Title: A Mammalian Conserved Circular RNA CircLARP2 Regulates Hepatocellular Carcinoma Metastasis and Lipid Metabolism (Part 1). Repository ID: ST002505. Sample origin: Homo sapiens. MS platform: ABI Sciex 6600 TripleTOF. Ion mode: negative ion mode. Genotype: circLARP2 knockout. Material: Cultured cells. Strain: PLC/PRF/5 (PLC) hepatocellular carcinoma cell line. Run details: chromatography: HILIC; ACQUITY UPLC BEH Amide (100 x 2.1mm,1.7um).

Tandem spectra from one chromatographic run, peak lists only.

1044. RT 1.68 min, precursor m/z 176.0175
79.9559	999
116.9397	196
118.0317	98

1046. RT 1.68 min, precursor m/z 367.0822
41.9978	500
59.0158	250
79.9496	250
80.9200	500
111.0177	250
115.0390	500
116.0313	500
117.0355	500
129.0554	500
149.0603	500
150.0587	250
169.0779	250
169.1017	999
174.0470	250
181.1531	500
215.0743	250
224.1569	250
225.1552	500
255.1129	500
257.1143	250
352.0446	250
367.0872	250

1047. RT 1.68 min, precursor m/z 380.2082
80.9149	333
115.0390	999
129.0617	333
134.0447	666
156.0242	333
174.0508	333
214.0595	333
243.0324	333
264.1578	333

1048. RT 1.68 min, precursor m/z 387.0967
59.0115	999
61.9873	200
115.0345	400
115.0435	400
141.0229	599
157.0703	200
169.0962	200
180.0522	200
255.1107	200

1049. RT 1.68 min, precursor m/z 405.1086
59.0158	666
96.9550	333
115.0360	666
129.0538	999
139.0409	666
181.0794	333
195.0983	333
253.0591	333
255.1085	333
305.2079	333
315.0811	333

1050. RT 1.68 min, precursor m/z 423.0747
59.0104	200
61.9895	200
96.9591	200
114.0390	400
115.0345	200
129.0554	599
149.0586	599
169.1017	599
174.0433	200
174.0582	200
215.9881	400
254.2115	200
255.1107	400
255.2297	999
287.1340	599
288.1349	200
405.1227	200

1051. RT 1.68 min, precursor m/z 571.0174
129.0554	250
169.1017	250
255.1107	250
255.2252	250
255.2386	500
267.0959	500
281.1016	500
287.1364	250
353.0313	250
375.0313	999
376.0415	500
390.9939	250
423.2866	250
433.0002	250

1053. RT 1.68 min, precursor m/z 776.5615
253.2133	451
253.2267	90
255.2252	180
281.2407	90
327.2203	90
375.0231	90
657.4529	90
702.5188	180
702.5411	271
716.5168	999
717.5214	271
717.5515	90
776.5500	586

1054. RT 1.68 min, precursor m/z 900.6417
115.0420	999
141.0145	500
253.2111	500
702.5225	250
716.4943	250
716.5281	250
717.5101	250
767.0408	250
776.5304	749
776.5735	250
777.5410	250

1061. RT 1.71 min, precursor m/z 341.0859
59.0147	164
61.9840	55
80.9149	55
96.9383	55
115.0390	109
115.0495	55
122.9532	109
129.0537	109
139.9802	109
146.0800	164
146.9678	55
176.9770	55
189.0112	55
193.9890	55
211.0215	164
217.1170	55
239.0141	55
239.0315	55
281.2452	55
341.0819	999

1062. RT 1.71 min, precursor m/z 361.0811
59.0082	166
59.0158	333
61.9884	833
83.0484	166
92.9231	333
115.0435	999
129.0569	333
129.0649	166
146.0732	166
197.0600	166
254.0815	166
341.0611	166
341.0793	166

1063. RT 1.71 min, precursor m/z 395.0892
59.0125	999
76.0029	250
79.9559	250
96.9605	500
99.0023	250
129.0521	250
134.0398	250
227.2028	500
241.0692	500
271.1251	250
283.0863	250
295.0305	250
359.0470	250
395.0887	250
